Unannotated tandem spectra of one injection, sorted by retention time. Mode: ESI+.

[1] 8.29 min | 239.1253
239.1254;100%

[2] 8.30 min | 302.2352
79.0549;2%
81.0695;2%
91.0541;3%
92.0491;2%
93.0576;4%
93.0699;2%
105.0702;2%
106.0647;3%
115.0749;3%
129.0906;2%
178.1465;3%
233.1505;2%
296.2365;4%
302.2351;100%

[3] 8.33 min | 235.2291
111.0439;4%
143.0709;4%
185.1165;4%
214.2044;2%
233.2140;5%
235.2291;100%

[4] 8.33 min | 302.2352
79.0546;2%
91.0540;3%
93.0580;2%
93.0703;2%
95.0857;2%
106.0659;4%
115.0754;3%
129.0910;4%
178.1462;3%
296.2368;4%
302.2351;100%

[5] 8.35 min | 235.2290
143.0700;3%
185.1172;2%
214.2050;3%
233.2124;4%
235.2294;100%

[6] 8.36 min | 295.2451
91.0542;6%
93.0691;5%
106.0660;5%
293.2956;5%
295.2457;100%

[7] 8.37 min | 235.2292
81.0707;3%
111.0446;3%
143.0700;3%
233.2128;3%
235.2292;100%

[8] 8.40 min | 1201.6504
209.1281;11%
317.2225;4%
384.2128;100%
385.2159;20%
492.3069;14%
493.3100;4%
802.4408;4%
820.4512;15%
821.4547;7%
977.5264;6%
995.5356;19%
996.5392;10%
997.5422;3%
1201.6511;48%

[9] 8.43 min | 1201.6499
209.1283;11%
317.2224;4%
384.2131;100%
385.2164;19%
386.2186;3%
492.3073;13%
493.3113;4%
802.4416;4%
820.4523;14%
821.4555;7%
977.5264;4%
995.5370;18%
996.5408;10%
1201.6526;39%

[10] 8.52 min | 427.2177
87.0265;5%
99.0441;100%
100.0473;5%
110.0961;2%
207.1856;3%
243.1622;15%
244.1647;2%
245.1587;4%
293.2043;4%
329.1816;23%
330.1848;5%
331.1788;7%
341.1998;3%
427.2181;96%

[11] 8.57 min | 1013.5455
176.0911;4%
192.1021;4%
209.1284;33%
210.1308;4%
267.1703;16%
317.2220;7%
384.2130;100%
385.2153;17%
442.2551;30%
443.2576;8%
492.3081;10%
1013.5464;51%

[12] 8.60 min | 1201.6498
209.1280;16%
317.2219;4%
384.2125;100%
385.2162;19%
398.2281;20%
399.2314;4%
492.3067;13%
820.4506;10%
821.4544;5%
977.5255;4%
995.5360;14%
996.5380;8%
1009.5508;5%
1201.6505;44%

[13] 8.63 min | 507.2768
133.1006;30%
140.0707;45%
141.0480;29%
160.1123;47%
203.1795;100%
234.2215;45%
244.1113;43%
262.2163;30%
298.1931;51%
302.2475;37%
384.2283;59%

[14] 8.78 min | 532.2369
184.0732;3%
448.2166;8%
450.2148;3%
532.2372;100%

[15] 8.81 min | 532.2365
448.2158;8%
532.2375;100%

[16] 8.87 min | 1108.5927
162.1118;2%
190.1069;17%
398.2287;100%
399.2317;23%
400.2343;3%
506.3230;21%
507.3267;5%
804.5033;4%
884.4681;8%
885.4700;4%
902.4780;20%
903.4813;10%
904.4855;2%
1108.5931;39%

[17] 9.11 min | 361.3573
72.0812;10%
81.0700;14%
93.0698;8%
95.0854;14%
107.0856;14%
109.1012;10%
121.1009;7%
125.0956;15%
135.1164;8%
149.1324;15%
261.2209;14%
327.2315;7%
345.2419;9%
361.3576;100%

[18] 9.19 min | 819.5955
111.0412;3%
319.2240;22%
320.2275;4%
333.2397;10%
421.2921;100%
422.2957;24%
423.2982;4%

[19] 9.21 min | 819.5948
319.2240;20%
320.2280;4%
333.2394;10%
421.2922;100%
422.2956;24%
423.2989;4%

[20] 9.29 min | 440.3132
76.0756;11%
422.3046;5%
440.3139;100%

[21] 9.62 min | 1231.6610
190.1072;8%
398.2281;100%
399.2323;21%
400.2349;3%
506.3227;14%
507.3259;4%
586.2891;3%
610.3165;4%
790.3892;4%
1007.5394;7%
1008.5392;4%
1025.5509;5%
1231.6619;25%

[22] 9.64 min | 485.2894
85.1009;5%
164.0701;17%
169.0305;6%
185.0266;6%
313.2736;100%
314.2768;21%
339.1972;7%
485.2937;14%

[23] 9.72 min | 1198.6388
190.1069;9%
398.2279;100%
399.2312;22%
400.2342;3%
506.3214;18%
507.3254;5%
586.2870;3%
894.5456;2%
974.5135;4%
975.5182;2%
992.5237;35%
993.5267;21%
994.5291;6%
1198.6393;51%

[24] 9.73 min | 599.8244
97.0640;12%
99.0439;46%
101.0593;20%
102.0911;12%
125.0593;13%
145.0850;17%
157.0853;29%
189.1115;100%
190.1076;47%
398.2283;64%
399.2317;16%
456.2699;13%
496.7658;23%
497.2668;13%

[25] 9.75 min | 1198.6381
190.1069;7%
398.2277;100%
399.2307;20%
400.2334;3%
506.3219;16%
507.3252;5%
586.2894;3%
894.5475;2%
974.5131;5%
975.5183;3%
992.5244;34%
993.5275;20%
994.5317;6%
1198.6389;49%

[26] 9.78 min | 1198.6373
190.1067;7%
398.2276;100%
399.2308;19%
400.2342;3%
506.3215;17%
507.3253;5%
974.5125;4%
975.5156;3%
992.5240;35%
993.5269;18%
994.5297;6%
1198.6399;48%

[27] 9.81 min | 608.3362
75.0442;12%
97.0646;11%
99.0438;34%
101.0595;22%
125.0592;11%
129.0904;12%
145.0853;16%
157.0853;30%
189.1116;100%
190.1081;38%
203.1422;18%
398.2282;49%
399.2315;11%
456.2701;10%

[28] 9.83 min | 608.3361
75.0439;10%
97.0645;11%
99.0438;37%
101.0594;23%
125.0593;12%
129.0905;11%
145.0854;16%
157.0853;29%
189.1115;100%
190.1079;41%
203.1426;20%
398.2282;55%
399.2316;12%
456.2703;11%

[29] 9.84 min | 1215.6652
190.1067;7%
398.2281;100%
399.2313;22%
400.2346;3%
506.3225;17%
507.3265;5%
790.3895;2%
911.5747;3%
991.5403;6%
992.5434;4%
1009.5515;27%
1010.5550;15%
1011.5588;5%
1215.6665;47%

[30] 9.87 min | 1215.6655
190.1071;7%
398.2283;100%
399.2316;21%
400.2343;3%
506.3225;18%
507.3254;5%
790.3891;2%
911.5750;3%
991.5411;8%
992.5431;5%
1009.5519;35%
1010.5550;20%
1011.5588;7%
1215.6672;69%

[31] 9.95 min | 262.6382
69.0699;5%
91.0539;4%
93.0698;4%
95.0853;4%
98.0056;9%
99.0438;100%
100.0471;5%
105.0693;5%
107.0854;3%
119.0854;4%
121.1001;3%
129.0478;8%
199.1195;31%
200.1189;12%

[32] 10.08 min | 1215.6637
190.1071;16%
398.2283;85%
399.2311;33%
400.2336;5%
506.3221;28%
507.3252;9%
911.5728;7%
912.5756;4%
991.5399;18%
992.5416;11%
1009.5500;75%
1010.5532;48%
1011.5553;16%
1215.6677;100%

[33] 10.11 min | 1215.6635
190.1068;16%
398.2284;84%
399.2311;33%
400.2334;5%
506.3220;28%
507.3250;9%
911.5723;8%
912.5753;4%
991.5397;18%
992.5414;11%
1009.5503;76%
1010.5533;49%
1011.5556;16%
1215.6672;100%

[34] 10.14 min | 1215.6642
190.1070;16%
398.2281;86%
399.2310;32%
400.2333;5%
506.3216;27%
507.3250;8%
911.5727;7%
912.5753;4%
991.5393;18%
992.5410;11%
1009.5499;74%
1010.5527;47%
1011.5555;15%
1215.6671;100%

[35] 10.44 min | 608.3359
75.0437;12%
97.0643;13%
99.0437;36%
101.0592;23%
102.0910;9%
125.0592;13%
129.0904;11%
145.0852;17%
157.0851;30%
189.1113;100%
190.1076;40%
398.2278;54%
399.2311;12%
456.2703;15%

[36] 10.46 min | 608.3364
75.0439;14%
97.0645;13%
99.0437;36%
101.0592;25%
102.0910;11%
125.0590;14%
129.0902;12%
145.0853;17%
157.0851;31%
189.1112;100%
190.1075;40%
398.2277;54%
399.2311;12%
456.2700;18%

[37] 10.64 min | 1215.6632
190.1068;16%
398.2278;100%
399.2313;28%
400.2336;4%
506.3221;26%
507.3252;8%
911.5736;6%
991.5402;14%
992.5361;12%
993.5356;5%
1009.5504;66%
1010.5539;37%
1011.5568;12%
1215.6677;93%

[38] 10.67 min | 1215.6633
190.1068;15%
398.2280;100%
399.2314;26%
400.2340;4%
506.3221;25%
507.3252;8%
911.5734;5%
991.5410;13%
992.5372;11%
993.5361;5%
1009.5511;60%
1010.5543;34%
1011.5571;11%
1215.6676;88%

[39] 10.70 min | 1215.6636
190.1068;12%
398.2280;100%
399.2312;23%
400.2338;3%
506.3220;22%
507.3254;7%
911.5738;4%
991.5408;11%
992.5364;9%
993.5355;4%
1009.5513;50%
1010.5545;28%
1011.5573;9%
1215.6659;83%

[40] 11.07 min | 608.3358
75.0437;11%
97.0643;11%
99.0436;35%
101.0592;22%
102.0909;7%
125.0590;11%
129.0903;10%
145.0853;15%
157.0850;26%
189.1111;100%
190.1078;32%
398.2279;48%
399.2314;10%
456.2703;12%

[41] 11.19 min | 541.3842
86.0963;7%
104.1067;2%
124.9989;7%
172.1324;12%
184.0723;100%
185.0757;22%
186.0766;15%
296.2225;3%
355.3193;2%
432.2829;3%
538.3801;23%
539.3855;7%
541.3845;16%

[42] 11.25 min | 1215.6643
190.1064;8%
398.2277;100%
399.2309;21%
400.2330;3%
506.3219;18%
507.3247;5%
586.2883;2%
911.5749;3%
991.5408;6%
992.5373;4%
1009.5508;25%
1010.5542;15%
1011.5562;5%
1215.6659;50%

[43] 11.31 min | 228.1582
118.0857;9%
189.1109;19%
228.1584;100%

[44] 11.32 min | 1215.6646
190.1068;8%
398.2278;100%
399.2310;20%
400.2331;3%
506.3217;16%
507.3237;5%
991.5437;3%
992.5402;3%
1009.5513;17%
1010.5549;9%
1011.5569;3%
1215.6658;31%

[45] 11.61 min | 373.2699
133.0999;4%
175.1460;4%
217.1926;5%
373.2702;100%

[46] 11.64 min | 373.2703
95.0850;6%
217.1933;6%
355.2850;6%
373.2709;100%

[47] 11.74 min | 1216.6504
190.1062;8%
398.2270;100%
399.2303;21%
400.2321;3%
506.3210;20%
507.3238;7%
912.5556;2%
992.5228;5%
993.5262;3%
1010.5328;21%
1011.5359;11%
1012.5411;3%
1216.6489;35%

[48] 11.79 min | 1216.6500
190.1063;8%
398.2273;100%
399.2308;20%
400.2336;3%
506.3215;20%
507.3249;6%
912.5578;2%
992.5247;5%
993.5266;3%
1010.5344;19%
1011.5378;11%
1012.5400;3%
1216.6505;34%

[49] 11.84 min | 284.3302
268.2988;11%
284.3300;100%

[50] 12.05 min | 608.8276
75.0437;11%
97.0642;11%
99.0436;36%
101.0592;24%
125.0588;13%
129.0901;11%
145.0849;14%
155.0692;24%
157.0850;29%
189.1109;100%
190.1072;38%
398.2278;54%
399.2314;14%
456.2705;12%

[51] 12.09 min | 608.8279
97.0643;13%
99.0436;37%
101.0590;20%
109.0641;12%
125.0589;14%
129.0898;12%
145.0853;15%
155.0692;31%
157.0848;31%
189.1110;100%
190.1073;40%
398.2272;62%
399.2299;13%
456.2699;12%

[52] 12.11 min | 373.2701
86.0963;7%
91.0535;3%
93.0693;4%
107.0846;4%
111.0407;9%
131.0850;3%
132.1010;9%
373.2702;100%

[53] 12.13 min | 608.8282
75.0436;14%
97.0640;11%
99.0434;42%
101.0590;26%
102.0908;13%
125.0589;13%
145.0849;14%
155.0689;19%
157.0847;29%
189.1109;100%
190.1074;42%
398.2275;63%
399.2307;14%
456.2693;11%

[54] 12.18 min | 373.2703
86.0960;6%
91.0538;2%
93.0696;4%
95.0848;2%
107.0850;2%
109.1007;2%
111.0407;6%
127.0356;2%
131.0853;2%
132.1015;5%
373.2702;100%

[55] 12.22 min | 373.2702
86.0959;6%
93.0691;3%
107.0845;3%
109.1004;2%
111.0409;3%
127.0353;2%
132.1015;6%
271.2017;3%
373.2701;100%

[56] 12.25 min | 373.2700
86.0958;3%
93.0696;3%
95.0849;2%
107.0847;3%
109.1000;3%
119.0844;2%
132.1012;4%
133.1008;3%
271.2028;4%
373.2699;100%

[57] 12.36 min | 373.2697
271.2027;1%
373.2697;100%

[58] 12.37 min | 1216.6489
190.1060;11%
398.2268;100%
399.2300;20%
400.2323;3%
506.3203;21%
507.3239;6%
912.5561;3%
992.5220;8%
993.5257;4%
1010.5326;31%
1011.5361;17%
1012.5396;6%
1216.6487;55%

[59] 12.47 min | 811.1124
97.0640;8%
99.0434;28%
101.0591;13%
125.0586;7%
129.0900;9%
145.0850;10%
157.0849;20%
189.1107;99%
190.1076;25%
398.2274;100%
399.2305;23%
456.2685;13%
466.3279;15%
506.3225;9%

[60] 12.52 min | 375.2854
373.2701;13%
375.2855;100%

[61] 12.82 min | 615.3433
75.0437;12%
97.0640;14%
99.0435;38%
101.0590;24%
125.0589;14%
129.0902;10%
145.0849;15%
157.0849;28%
189.1110;100%
190.1085;22%
203.1419;8%
412.2433;45%
413.2459;10%
470.2853;11%

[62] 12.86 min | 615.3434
75.0435;11%
97.0642;12%
99.0434;36%
101.0592;21%
125.0587;12%
129.0900;10%
145.0849;14%
157.0847;25%
189.1109;100%
190.1084;22%
203.1415;9%
412.2430;45%
413.2460;9%
470.2852;11%

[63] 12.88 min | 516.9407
143.0249;26%
144.0316;7%
145.0219;7%
171.0196;8%
179.0014;50%
180.9985;27%
206.9964;41%
208.9935;20%
242.9728;100%
243.9767;9%
244.9699;84%
245.9736;6%
246.9671;15%
516.9401;13%

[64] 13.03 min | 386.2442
109.0642;13%
118.0855;9%
137.0587;8%
155.0695;43%
280.2626;8%
303.2315;8%
327.2677;26%
330.3362;53%
331.3389;12%
345.2783;78%
346.2817;20%
349.2736;8%
376.2842;21%
386.2449;100%

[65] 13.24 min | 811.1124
75.0437;8%
97.0641;9%
99.0435;25%
101.0592;17%
145.0848;11%
157.0847;23%
189.1111;89%
190.1079;24%
375.2869;8%
398.2275;100%
399.2307;22%
456.2691;14%
457.2570;15%
506.3225;11%

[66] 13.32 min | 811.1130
75.0435;6%
99.0435;25%
101.0593;13%
125.0590;9%
145.0852;12%
157.0848;22%
189.1113;92%
190.1084;21%
398.2275;100%
399.2311;20%
456.2705;10%
506.3220;10%
742.4119;6%
811.1165;10%

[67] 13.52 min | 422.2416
86.0962;3%
95.0847;2%
107.0485;4%
108.0799;6%
420.3821;3%
422.2422;100%

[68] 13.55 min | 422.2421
107.0489;5%
108.0799;15%
419.3696;5%
420.3825;11%
422.2421;100%

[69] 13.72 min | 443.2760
81.0695;3%
83.0851;4%
93.0691;4%
95.0848;4%
107.0854;4%
109.0999;5%
167.0307;4%
423.3230;3%
424.3377;3%
441.3338;4%
443.2758;100%

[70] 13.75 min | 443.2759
83.0851;5%
85.0275;5%
93.0687;6%
95.0854;7%
107.0846;6%
301.2151;5%
423.3244;6%
424.3404;6%
441.3323;5%
443.2761;100%

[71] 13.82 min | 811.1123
99.0434;25%
101.0593;14%
125.0587;9%
145.0850;10%
157.0849;20%
189.1111;75%
190.1078;22%
398.2277;100%
399.2314;22%
448.2811;10%
456.2691;12%
506.3221;10%
742.4110;7%
811.1149;20%

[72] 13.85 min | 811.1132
99.0435;24%
101.0589;15%
125.0589;7%
145.0849;11%
157.0852;17%
189.1110;75%
190.1078;23%
398.2275;100%
399.2315;22%
448.2813;27%
449.2841;8%
456.2704;11%
506.3218;12%
811.1137;15%

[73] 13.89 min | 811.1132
99.0434;27%
101.0591;13%
125.0588;9%
145.0847;10%
157.0851;19%
189.1112;85%
190.1079;22%
398.2275;100%
399.2308;23%
426.2987;12%
448.2816;28%
456.2693;11%
506.3224;10%
811.1126;10%

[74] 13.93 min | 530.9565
143.0251;26%
171.0201;9%
179.0014;54%
180.9986;27%
201.9944;16%
203.9913;12%
206.9964;44%
208.9935;20%
242.9729;100%
244.9701;80%
246.9674;14%
286.9927;32%
288.9897;28%
530.9576;10%

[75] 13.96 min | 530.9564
143.0249;27%
179.0016;58%
180.9986;27%
201.9941;17%
203.9917;13%
206.9965;48%
208.9938;24%
242.9732;100%
243.9765;9%
244.9701;85%
246.9676;13%
286.9929;31%
288.9896;31%
530.9568;10%

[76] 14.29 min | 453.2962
95.0848;2%
109.0642;2%
109.1005;1%
137.0594;1%
147.0796;2%
231.1730;2%
343.2234;40%
344.2276;8%
390.3002;3%
391.3044;2%
433.3092;4%
434.3125;2%
438.3557;4%
453.2966;100%

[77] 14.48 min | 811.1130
99.0435;29%
101.0591;16%
125.0592;11%
145.0853;12%
157.0848;24%
189.1109;96%
190.1079;23%
351.2878;31%
398.2275;100%
399.2302;19%
456.2705;11%
463.3054;13%
465.2966;26%
506.3221;12%

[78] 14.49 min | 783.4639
184.0720;4%
344.3507;5%
351.2881;6%
389.2291;7%
432.3110;7%
585.3756;8%
661.4443;6%
679.4547;37%
680.4570;18%
681.4586;5%
703.4553;5%
721.4638;30%
722.4678;13%
783.4648;100%

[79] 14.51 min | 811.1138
97.0639;10%
99.0434;29%
101.0588;15%
145.0848;12%
157.0850;22%
184.0725;12%
189.1109;100%
190.1082;25%
351.2881;13%
398.2275;96%
399.2308;22%
456.2690;14%
465.2973;20%
506.3232;10%

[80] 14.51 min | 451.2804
343.2241;12%
344.2257;3%
390.2981;2%
451.2808;100%

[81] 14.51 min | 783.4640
351.2886;5%
383.2187;4%
389.2287;5%
433.2915;5%
585.3771;7%
661.4433;5%
662.4482;3%
679.4538;40%
680.4573;17%
681.4607;4%
703.4554;5%
721.4648;31%
722.4687;13%
783.4641;100%

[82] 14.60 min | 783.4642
205.1940;3%
349.2731;2%
351.2885;100%
352.2915;30%
353.2948;4%
368.3150;4%
373.2701;7%
701.5702;32%
702.5735;16%
703.5771;4%
723.5523;3%

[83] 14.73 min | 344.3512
74.0596;10%
81.0693;4%
91.0539;5%
95.0853;7%
344.3510;100%

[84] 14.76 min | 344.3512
74.0597;9%
95.0849;5%
109.1012;4%
123.0792;6%
344.3513;100%

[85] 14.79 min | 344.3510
74.0599;7%
91.0541;5%
95.0852;9%
109.1009;5%
121.1003;4%
123.0793;7%
344.3511;100%

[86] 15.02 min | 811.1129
99.0436;21%
101.0589;15%
145.0847;13%
157.0852;21%
184.0725;30%
189.1114;86%
190.1083;25%
398.2280;100%
399.2315;22%
438.3579;17%
439.3608;18%
456.2709;12%
457.3718;12%
459.3083;18%

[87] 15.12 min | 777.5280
91.0537;6%
95.0486;3%
109.0641;40%
110.0676;3%
113.0589;6%
155.0692;100%
156.0726;9%
311.2359;6%
357.2411;19%
358.2445;5%
371.2567;11%
372.2600;3%
389.2673;25%
390.2707;7%

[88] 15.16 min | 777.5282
91.0537;5%
95.0486;3%
109.0640;42%
110.0676;3%
113.0590;6%
155.0691;100%
156.0727;8%
184.0723;3%
311.2359;6%
357.2411;17%
358.2449;4%
371.2566;10%
389.2672;24%
390.2707;6%

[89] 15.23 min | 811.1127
99.0436;24%
101.0592;11%
145.0851;11%
157.0850;19%
184.0725;12%
189.1110;94%
190.1082;22%
358.3672;62%
398.2274;100%
399.2311;21%
438.3565;19%
456.2697;11%
456.3683;13%
506.3224;12%

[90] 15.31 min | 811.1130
99.0437;24%
101.0591;13%
145.0850;11%
157.0850;21%
184.0722;16%
189.1111;89%
190.1079;23%
358.3667;89%
359.3702;19%
398.2274;100%
399.2310;21%
438.3567;17%
456.2692;12%
477.2967;17%

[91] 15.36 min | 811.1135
74.0599;14%
99.0435;5%
157.0851;4%
184.0728;26%
189.1112;20%
190.1085;4%
329.2477;13%
358.3681;100%
359.3714;38%
398.2280;19%
438.3584;7%
477.2982;49%
478.3015;19%
479.3093;6%

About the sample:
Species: Discodermia (sponge)
Run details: material: frozen sponge tissue; extract: dichloromethane-methanol (1:1); method: C18 reversed phase, positive ESI, Bruker ImpactII Qq-TOF; setting: Solomon Islands
Title: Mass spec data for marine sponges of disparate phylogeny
